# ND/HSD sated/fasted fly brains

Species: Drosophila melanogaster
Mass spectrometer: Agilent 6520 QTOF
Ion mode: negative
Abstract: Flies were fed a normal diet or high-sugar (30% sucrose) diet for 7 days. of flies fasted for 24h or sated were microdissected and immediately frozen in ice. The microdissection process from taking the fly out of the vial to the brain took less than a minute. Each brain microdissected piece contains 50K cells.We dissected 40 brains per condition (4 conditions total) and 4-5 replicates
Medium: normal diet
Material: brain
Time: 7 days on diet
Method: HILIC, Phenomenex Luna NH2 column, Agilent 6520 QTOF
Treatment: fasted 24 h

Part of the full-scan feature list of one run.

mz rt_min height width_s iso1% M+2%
338.897 18.73 2.3e3 36 - -
164.011 18.73 2.1e3 10 - -
336.899 18.75 1.2e4 40 - -
396.866 18.75 1.1e4 20 31 27
474.842 18.75 9.7e3 13 38 28
258.921 18.75 4.8e3 64 - -
456.832 18.75 3.5e3 14 30 26
395.869 18.75 2.9e3 22 - -
412.825 18.75 2.7e3 22 - -
578.815 18.75 2.0e3 17 50 36
291.084 18.76 4.3e4 5 11 -
329.031 18.76 2.5e4 8 12 -
248.973 18.76 8.6e3 9 - -
351.013 18.76 3.5e3 9 12 -
335.903 18.76 2.9e3 34 - -
318.088 18.76 2.0e3 5 - -
275.089 18.78 4.3e3 5 17 -
261.072 18.80 3.3e3 8 - -
245.080 18.80 2.8e3 4 - -
188.056 18.81 1.2e4 9 9 -
344.005 18.83 7.9e3 8 15 -
114.020 18.85 6.6e3 10 - -
115.004 18.88 6.7e3 10 8 -
211.996 18.88 3.3e3 7 - -
371.070 18.88 2.7e3 8 - -
71.015 18.88 2.3e3 10 - -
174.041 18.90 3.2e5 9 9 2
130.051 18.90 5.6e4 9 7 -
88.041 18.90 7.3e3 10 - -
119.036 18.90 6.7e3 10 - -
156.030 18.90 5.8e3 9 10 -
196.022 18.90 5.6e3 7 - -
705.992 18.90 2.5e3 19 - -
880.022 18.90 2.1e3 34 - -
132.034 18.91 2.2e3 10 - -
112.041 18.91 2.0e3 9 - -
137.044 19.05 5.2e4 6 - -
172.975 19.05 3.2e4 6 - -
119.036 19.05 1.7e4 6 - -
117.035 19.05 5.6e3 4 - -
207.087 19.05 3.6e3 6 - -
194.955 19.05 2.4e3 6 - -
156.963 19.05 2.0e3 6 - -
133.031 19.06 1.5e4 6 - -
241.019 19.06 1.1e4 6 - -
318.996 19.06 6.1e3 6 17 -
292.909 19.06 4.4e3 6 23 22
173.975 19.06 3.7e3 6 - -
240.022 19.06 3.5e3 6 - -
314.982 19.06 2.0e3 6 - -
237.007 19.08 3.0e3 4 - -
806.997 19.10 2.3e3 15 - -
317.998 19.10 2.1e3 6 - -
421.001 19.15 1.3e4 8 13 -
498.978 19.15 6.6e3 8 21 -
531.095 19.15 4.6e3 7 - -
428.988 19.16 3.8e3 7 - -
516.990 19.16 2.0e3 10 - -
351.009 19.16 2.0e3 8 - -
234.925 19.18 2.0e3 10 - -
352.864 19.21 1.9e3 12 - -
606.076 19.26 1.4e4 10 23 6
274.888 19.26 1.9e3 11 - -
337.900 19.28 2.8e3 18 - -
348.906 19.28 2.2e3 8 - -
425.082 19.30 4.3e3 12 24 -
335.903 19.30 2.8e3 23 - -
137.028 19.30 2.5e3 12 - -
338.897 19.30 2.3e3 17 - -
426.884 19.30 2.0e3 8 24 -
292.893 19.31 6.7e3 23 27 -
397.866 19.31 2.1e3 23 - -
336.901 19.33 1.1e4 24 - -
288.951 19.33 7.2e3 8 18 14
198.955 19.33 2.1e3 11 - -
287.951 19.33 2.0e3 7 - -
565.047 19.35 8.5e3 8 17 5
366.928 19.35 4.3e3 10 23 -
174.956 19.35 3.6e3 17 - -
310.903 19.35 3.4e3 17 - -
444.905 19.35 2.6e3 9 27 21
194.934 19.35 2.2e3 13 - -
258.923 19.36 6.0e3 25 - -
208.936 19.36 2.5e3 16 - -
155.949 19.36 2.5e3 29 - -
232.926 19.38 1.3e4 18 - -
286.914 19.40 3.2e3 20 - -
234.921 19.40 2.2e3 15 - -
396.867 19.41 6.9e3 24 - -
474.843 19.41 5.1e3 24 39 34
116.963 19.41 2.6e3 22 - -
352.859 19.41 2.1e3 19 - -
156.947 19.43 2.6e3 13 - -
534.809 19.43 2.3e3 22 46 -
306.078 19.43 2.3e3 20 - -
414.875 19.43 2.1e3 18 - -
210.923 19.43 2.0e3 9 - -
456.832 19.43 1.9e3 18 - -
275.091 19.46 4.0e3 6 - -
597.996 19.48 2.0e3 7 - -
